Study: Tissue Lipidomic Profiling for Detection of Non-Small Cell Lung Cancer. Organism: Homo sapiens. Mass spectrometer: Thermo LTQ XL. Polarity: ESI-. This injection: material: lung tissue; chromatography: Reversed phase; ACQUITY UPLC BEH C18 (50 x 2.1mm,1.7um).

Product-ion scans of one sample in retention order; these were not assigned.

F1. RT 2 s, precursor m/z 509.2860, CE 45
Ion m/z | 455.0913 | 432.4899 | 307.9182 | 165.9829 | 52.0296
Abund | 1.000 | 0.894 | 0.832 | 0.792 | 0.670

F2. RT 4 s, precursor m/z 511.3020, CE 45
Ion m/z | 453.4219 | 354.2902 | 327.3428 | 127.9399
Abund | 0.767 | 1.000 | 0.791 | 0.811

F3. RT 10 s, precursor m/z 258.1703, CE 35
Ion m/z | 142.1783 | 126.9034 | 112.9850 | 82.9679 | 78.9794 | 74.0368 | 69.0079 | 68.9943 | 67.0116 | 66.0083 | 65.0127 | 50.9615
Abund | 0.067 | 0.070 | 0.090 | 0.059 | 0.052 | 0.053 | 0.267 | 0.088 | 0.062 | 1.000 | 0.057 | 0.051

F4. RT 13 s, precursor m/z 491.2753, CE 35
Ion m/z | 462.2110 | 427.2207 | 256.0077 | 96.9738
Abund | 0.804 | 0.815 | 1.000 | 0.686

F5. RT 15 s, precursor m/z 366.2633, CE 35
Ion m/z | 137.0868 | 112.9843 | 88.8896 | 68.9941 | 52.0605
Abund | 0.533 | 1.000 | 0.469 | 0.774 | 0.413

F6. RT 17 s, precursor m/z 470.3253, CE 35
Ion m/z | 128.0090 | 126.9037 | 85.0890 | 80.9683 | 68.9946 | 52.9613
Abund | 1.000 | 0.424 | 0.356 | 0.336 | 0.462 | 0.323

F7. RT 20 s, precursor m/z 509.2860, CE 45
Ion m/z | 419.0088 | 209.7652 | 129.8594 | 87.0960
Abund | 1.000 | 0.959 | 0.924 | 0.952

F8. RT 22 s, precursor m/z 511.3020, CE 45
Ion m/z | 389.7690 | 378.7259 | 219.2078 | 212.2072
Abund | 1.000 | 0.831 | 0.855 | 0.849

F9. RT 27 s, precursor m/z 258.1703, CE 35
Ion m/z | 214.1918 | 196.1443 | 184.0010 | 172.1448 | 145.0972 | 131.0813 | 130.0860 | 129.1020 | 128.0339 | 124.0062 | 112.9842 | 96.9683 | 88.0391 | 78.9577
Abund | 0.187 | 0.192 | 0.470 | 0.419 | 0.488 | 0.256 | 0.186 | 0.181 | 0.184 | 0.488 | 0.186 | 1.000 | 0.302 | 0.600

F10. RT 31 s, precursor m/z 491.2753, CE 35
Ion m/z | 225.9856 | 181.9655 | 168.0265 | 152.8831 | 146.9819 | 145.0608 | 124.0064 | 112.9842 | 102.9555 | 96.9209 | 94.9237 | 92.9267 | 89.0232 | 68.9943
Abund | 0.043 | 0.076 | 0.044 | 0.047 | 0.160 | 0.082 | 0.506 | 0.397 | 0.254 | 0.067 | 0.567 | 1.000 | 0.205 | 0.125

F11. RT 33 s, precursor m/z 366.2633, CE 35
Ion m/z | 181.9656 | 168.0271 | 157.0114 | 146.9821 | 145.0610 | 130.0861 | 124.0062 | 112.9843 | 102.9556 | 96.9588 | 94.9237 | 92.9268 | 89.0231 | 87.0076
Abund | 0.121 | 0.103 | 0.151 | 0.851 | 0.214 | 0.110 | 0.487 | 0.343 | 0.548 | 0.292 | 0.439 | 0.553 | 1.000 | 0.103

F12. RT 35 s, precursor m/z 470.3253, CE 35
Ion m/z | 181.9653 | 168.0270 | 146.9818 | 145.0605 | 128.0342 | 124.0061 | 113.0236 | 112.9844 | 104.9524 | 102.9554 | 94.9239 | 92.9266 | 89.0230 | 68.9944
Abund | 0.209 | 0.156 | 0.123 | 0.125 | 0.118 | 0.590 | 0.122 | 1.000 | 0.133 | 0.235 | 0.443 | 0.723 | 0.565 | 0.563

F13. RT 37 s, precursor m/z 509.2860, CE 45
Ion m/z | 316.3126 | 168.0269 | 146.9815 | 145.0599 | 124.0064 | 112.9846 | 104.0340 | 102.9555 | 96.9584 | 94.9238 | 92.9268 | 89.0232 | 78.9575 | 68.9944
Abund | 0.090 | 0.137 | 0.135 | 0.093 | 0.466 | 0.706 | 0.093 | 0.161 | 0.084 | 0.341 | 0.610 | 0.454 | 0.099 | 1.000

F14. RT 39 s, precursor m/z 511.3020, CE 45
Ion m/z | 357.8526 | 328.2845 | 168.8214 | 167.1738 | 133.0646 | 124.0062 | 115.0195 | 112.9843 | 92.9265 | 89.0230 | 71.0123 | 68.9944
Abund | 0.217 | 0.229 | 0.227 | 0.186 | 0.718 | 0.654 | 1.000 | 0.747 | 0.448 | 0.884 | 0.758 | 1.000

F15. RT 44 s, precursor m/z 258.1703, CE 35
Ion m/z | 168.0273 | 146.0448 | 145.0974 | 141.1041 | 138.9794 | 131.0817 | 128.0340 | 120.9481 | 115.0202 | 112.9841 | 102.0540 | 96.9683 | 89.0228 | 78.9577
Abund | 0.059 | 0.091 | 0.069 | 0.028 | 0.062 | 0.104 | 0.052 | 0.037 | 0.050 | 0.057 | 0.034 | 1.000 | 0.040 | 0.485

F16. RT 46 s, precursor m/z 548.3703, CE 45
Ion m/z | 386.3246 | 242.8495 | 189.8495 | 68.9944
Abund | 0.828 | 0.701 | 0.713 | 1.000

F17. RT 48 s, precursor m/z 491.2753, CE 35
Ion m/z | 211.5960 | 206.4975 | 155.2055 | 145.9439 | 144.7798 | 124.1710 | 113.5265 | 112.9845 | 94.0368 | 91.4841 | 77.3599 | 64.3448 | 56.6205
Abund | 0.274 | 0.261 | 0.248 | 0.250 | 0.263 | 0.270 | 0.221 | 0.579 | 0.227 | 1.000 | 0.235 | 0.216 | 0.222

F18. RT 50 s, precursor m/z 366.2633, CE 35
Ion m/z | 347.2620 | 150.0411 | 115.0198 | 112.9846 | 68.9943 | 68.9906
Abund | 0.430 | 0.310 | 0.803 | 1.000 | 0.917 | 0.287

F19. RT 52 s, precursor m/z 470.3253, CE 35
Ion m/z | 305.8041 | 283.7916 | 242.2229 | 179.0012 | 145.0967 | 119.9160 | 112.9841 | 68.9944 | 53.0133
Abund | 0.468 | 0.414 | 0.506 | 0.386 | 0.467 | 0.424 | 1.000 | 0.646 | 0.274

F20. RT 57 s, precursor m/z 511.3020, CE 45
Ion m/z | 457.0929 | 440.5052 | 381.1561 | 283.2556 | 282.2524 | 282.2207 | 281.2491 | 227.2017 | 171.0052 | 153.9986 | 152.9949 | 112.9844 | 78.9577 | 68.9943
Abund | 0.027 | 0.022 | 0.024 | 0.305 | 1.000 | 0.025 | 0.470 | 0.100 | 0.028 | 0.048 | 0.315 | 0.090 | 0.229 | 0.105

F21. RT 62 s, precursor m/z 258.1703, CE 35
Ion m/z | 224.1142 | 204.0564 | 112.9845 | 96.9682 | 91.9604 | 78.9577 | 74.0735 | 59.0126
Abund | 0.082 | 0.088 | 0.088 | 1.000 | 0.070 | 0.470 | 0.068 | 0.058

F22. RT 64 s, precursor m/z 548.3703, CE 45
Ion m/z | 521.6940 | 521.5469 | 152.9946 | 88.8715 | 78.9577
Abund | 0.419 | 0.427 | 1.000 | 0.341 | 0.831

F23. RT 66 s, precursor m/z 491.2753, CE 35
Ion m/z | 418.7102 | 404.4455 | 400.0561 | 285.1159 | 284.1438 | 284.1141 | 283.1109 | 125.0835 | 92.9844
Abund | 0.040 | 0.041 | 0.039 | 0.278 | 0.072 | 1.000 | 0.965 | 0.037 | 0.037

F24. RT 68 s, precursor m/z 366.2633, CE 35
Ion m/z | 213.2283 | 149.0958 | 141.0472 | 112.9841 | 68.9942
Abund | 0.591 | 0.575 | 0.594 | 1.000 | 0.733

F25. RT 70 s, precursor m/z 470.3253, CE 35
Ion m/z | 458.6679 | 335.9830 | 218.8195 | 180.8510 | 112.9846 | 103.9753 | 62.0035
Abund | 0.551 | 0.469 | 0.454 | 0.432 | 1.000 | 0.400 | 0.384

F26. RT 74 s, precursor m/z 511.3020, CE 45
Ion m/z | 497.9121 | 284.2683 | 283.2646 | 282.2528 | 281.2502 | 281.0449 | 171.0053 | 152.9948 | 142.8399 | 98.9479 | 96.9680 | 78.9577
Abund | 0.018 | 0.065 | 1.000 | 0.129 | 0.076 | 0.011 | 0.024 | 0.250 | 0.012 | 0.011 | 0.016 | 0.142

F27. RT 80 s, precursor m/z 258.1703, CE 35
Ion m/z | 193.9380 | 96.9684 | 78.9577 | 68.9943 | 66.0084
Abund | 0.113 | 1.000 | 0.614 | 0.140 | 0.817

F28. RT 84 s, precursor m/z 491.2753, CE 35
Ion m/z | 295.2648 | 285.1167 | 284.1143 | 283.1104
Abund | 0.641 | 0.322 | 0.692 | 1.000

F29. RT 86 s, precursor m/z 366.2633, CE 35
Ion m/z | 281.3732 | 205.1597 | 164.6077 | 162.7350 | 162.4264 | 112.9849 | 91.4843 | 51.0647
Abund | 0.421 | 0.771 | 0.343 | 0.302 | 0.331 | 0.602 | 1.000 | 0.268

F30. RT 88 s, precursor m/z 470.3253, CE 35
Ion m/z | 316.8984 | 224.0486 | 171.1044 | 128.0087 | 112.9843 | 68.9944
Abund | 0.615 | 0.654 | 0.527 | 0.963 | 1.000 | 0.700

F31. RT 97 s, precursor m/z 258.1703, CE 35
Ion m/z | 112.9844 | 96.9681 | 88.0388 | 78.9576 | 75.9359 | 74.0233 | 68.9944 | 66.0083 | 59.0124 | 53.9290
Abund | 0.255 | 1.000 | 0.157 | 0.363 | 0.140 | 0.196 | 0.259 | 0.315 | 0.185 | 0.119

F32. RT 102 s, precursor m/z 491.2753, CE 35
Ion m/z | 473.3699 | 447.3809 | 295.2635 | 284.1141 | 283.1098 | 271.9284 | 262.1475 | 256.2371 | 234.0871 | 164.0051 | 162.8925 | 142.9744 | 78.9578 | 61.9870
Abund | 0.515 | 0.384 | 0.394 | 1.000 | 0.709 | 0.319 | 0.339 | 0.631 | 0.342 | 0.336 | 0.317 | 0.289 | 0.743 | 0.344

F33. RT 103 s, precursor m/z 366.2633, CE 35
Ion m/z | 205.1591 | 149.0961 | 112.9843 | 96.9587 | 68.9942
Abund | 1.000 | 0.838 | 0.769 | 0.357 | 0.434

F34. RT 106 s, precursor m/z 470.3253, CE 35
Ion m/z | 255.2340 | 131.8411 | 128.8390 | 128.0090 | 126.9038 | 123.9924 | 112.9845 | 68.9940
Abund | 0.607 | 0.320 | 0.250 | 0.723 | 1.000 | 0.309 | 0.480 | 0.251

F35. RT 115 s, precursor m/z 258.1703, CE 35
Ion m/z | 169.8047 | 112.9843 | 96.9682 | 78.9576 | 66.0083
Abund | 0.201 | 0.298 | 0.542 | 0.331 | 1.000

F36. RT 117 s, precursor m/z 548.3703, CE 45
Ion m/z | 302.2263 | 283.2643 | 140.0107 | 95.9206 | 87.8833 | 78.9576 | 65.9378
Abund | 0.244 | 1.000 | 0.257 | 0.233 | 0.204 | 0.897 | 0.178

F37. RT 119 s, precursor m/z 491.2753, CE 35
Ion m/z | 294.2885 | 293.2846 | 268.0610 | 196.0380 | 140.0112 | 78.9577 | 50.9708
Abund | 0.189 | 0.258 | 0.119 | 0.603 | 0.547 | 1.000 | 0.106

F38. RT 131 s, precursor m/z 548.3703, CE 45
Ion m/z | 283.2654 | 229.8058 | 192.9076 | 95.9609 | 80.9447 | 79.9561 | 78.9576
Abund | 1.000 | 0.548 | 0.520 | 0.537 | 0.483 | 0.558 | 0.977

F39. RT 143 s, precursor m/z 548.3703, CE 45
Ion m/z | 284.2675 | 283.2645 | 189.0572 | 117.0354 | 115.0199 | 85.0278 | 71.0123 | 61.0087 | 59.0123 | 55.9263
Abund | 0.328 | 1.000 | 0.288 | 0.524 | 0.116 | 0.174 | 0.230 | 0.118 | 0.129 | 0.091

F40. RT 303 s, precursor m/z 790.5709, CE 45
Ion m/z | 502.7555 | 281.2494 | 279.2343 | 253.2170 | 152.9947 | 129.1450 | 78.9576 | 59.0124
Abund | 0.275 | 0.325 | 0.749 | 0.500 | 0.552 | 0.258 | 1.000 | 0.405

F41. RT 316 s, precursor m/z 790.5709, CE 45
Ion m/z | 650.7803 | 311.9920 | 255.2320 | 244.7994 | 239.2365 | 236.1226 | 152.9946 | 118.9895 | 99.0193 | 78.9576 | 61.9566
Abund | 0.287 | 0.253 | 0.424 | 0.290 | 0.426 | 0.304 | 0.440 | 0.237 | 0.238 | 1.000 | 0.230

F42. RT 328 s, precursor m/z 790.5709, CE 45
Ion m/z | 623.8401 | 497.8421 | 475.4156 | 339.3937 | 259.0562 | 78.9577 | 67.0142 | 58.9915
Abund | 0.872 | 0.763 | 1.000 | 0.866 | 0.767 | 0.741 | 0.658 | 0.689

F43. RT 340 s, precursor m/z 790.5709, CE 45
Ion m/z | 694.8772 | 646.2242 | 596.1331 | 421.2155 | 255.2318 | 169.8682 | 126.0835 | 78.9576
Abund | 0.486 | 0.514 | 0.530 | 0.435 | 1.000 | 0.478 | 0.413 | 0.924

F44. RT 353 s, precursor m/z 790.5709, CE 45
Ion m/z | 211.5280 | 187.7485 | 172.4323 | 131.8020 | 99.8373 | 91.4860 | 89.0231 | 79.4320 | 78.9577 | 77.8461 | 77.4300 | 71.9985 | 67.2022 | 60.6686
Abund | 0.185 | 0.155 | 0.160 | 0.156 | 0.142 | 1.000 | 0.437 | 0.142 | 0.503 | 0.142 | 0.160 | 0.157 | 0.157 | 0.141

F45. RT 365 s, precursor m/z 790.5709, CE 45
Ion m/z | 753.9628 | 660.2794 | 484.3983 | 404.8792 | 365.9093 | 239.2378 | 234.1995 | 117.0340 | 89.0230 | 78.9577
Abund | 0.198 | 0.198 | 0.229 | 0.196 | 0.186 | 0.892 | 0.168 | 0.153 | 0.263 | 1.000

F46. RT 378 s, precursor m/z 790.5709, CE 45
Ion m/z | 782.2376 | 760.0975 | 492.3990 | 309.3540 | 282.2521 | 281.2495 | 239.2376 | 215.9314 | 140.0106 | 78.9577
Abund | 0.150 | 0.162 | 0.133 | 0.133 | 0.255 | 0.326 | 0.579 | 0.132 | 0.331 | 1.000

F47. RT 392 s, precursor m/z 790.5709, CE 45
Ion m/z | 739.2139 | 725.7786 | 689.9207 | 619.1496 | 460.2488 | 344.4088 | 300.1096 | 279.2321 | 256.8289 | 239.2375 | 192.0547 | 172.0549 | 78.9576 | 55.9583
Abund | 0.445 | 0.461 | 0.379 | 0.393 | 0.377 | 0.329 | 0.363 | 0.531 | 0.399 | 0.669 | 0.343 | 0.337 | 1.000 | 0.299

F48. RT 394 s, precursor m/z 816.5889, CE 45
Ion m/z | 704.0376 | 621.7562 | 618.2438 | 580.1324 | 536.0571 | 216.9440 | 162.9376 | 125.0914 | 120.9487 | 78.9573 | 66.0131
Abund | 0.795 | 0.978 | 0.862 | 1.000 | 0.815 | 0.771 | 0.739 | 0.729 | 0.673 | 0.978 | 0.708

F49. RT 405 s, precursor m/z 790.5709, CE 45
Ion m/z | 707.5646 | 531.2400 | 446.0762 | 420.7955 | 390.9754 | 377.4193 | 281.2491 | 274.8510 | 253.2160 | 193.1993 | 78.9576
Abund | 0.474 | 0.509 | 0.430 | 0.433 | 0.518 | 0.473 | 0.977 | 0.467 | 0.607 | 0.522 | 1.000

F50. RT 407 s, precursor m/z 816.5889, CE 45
Ion m/z | 642.3881 | 600.5421 | 571.5126 | 520.9425 | 480.5633 | 132.0941 | 78.9576 | 70.0932 | 58.0479
Abund | 0.830 | 1.000 | 0.885 | 0.903 | 0.937 | 0.743 | 0.883 | 0.652 | 0.684

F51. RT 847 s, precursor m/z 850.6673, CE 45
Ion m/z | 671.8716 | 623.1722 | 408.0396 | 256.2352 | 255.2331 | 168.0423 | 146.0257 | 106.9553 | 78.9577
Abund | 0.026 | 0.027 | 0.032 | 0.062 | 0.092 | 0.262 | 0.030 | 0.025 | 1.000

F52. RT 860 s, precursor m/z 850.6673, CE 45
Ion m/z | 738.2849 | 289.2737 | 245.2798 | 168.0421 | 85.0161 | 78.9577 | 60.0458
Abund | 0.036 | 0.034 | 0.035 | 0.298 | 0.027 | 1.000 | 0.027

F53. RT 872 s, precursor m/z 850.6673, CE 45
Ion m/z | 282.2278 | 264.7690 | 247.9022 | 168.0424 | 78.9577 | 61.9103
Abund | 0.106 | 0.102 | 0.093 | 0.355 | 1.000 | 0.076

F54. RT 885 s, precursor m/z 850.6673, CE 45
Ion m/z | 756.9899 | 597.1298 | 561.7618 | 336.9773 | 316.8717 | 265.9874 | 234.7659 | 168.0430 | 165.0240 | 138.0907 | 78.9576 | 78.8829
Abund | 0.302 | 0.270 | 0.239 | 0.246 | 0.258 | 0.231 | 0.232 | 0.409 | 0.237 | 0.218 | 1.000 | 0.193

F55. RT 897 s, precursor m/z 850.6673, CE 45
Ion m/z | 479.7487 | 465.2086 | 204.9199 | 160.9323 | 78.9578 | 68.8862
Abund | 0.237 | 0.224 | 0.221 | 0.194 | 1.000 | 0.200
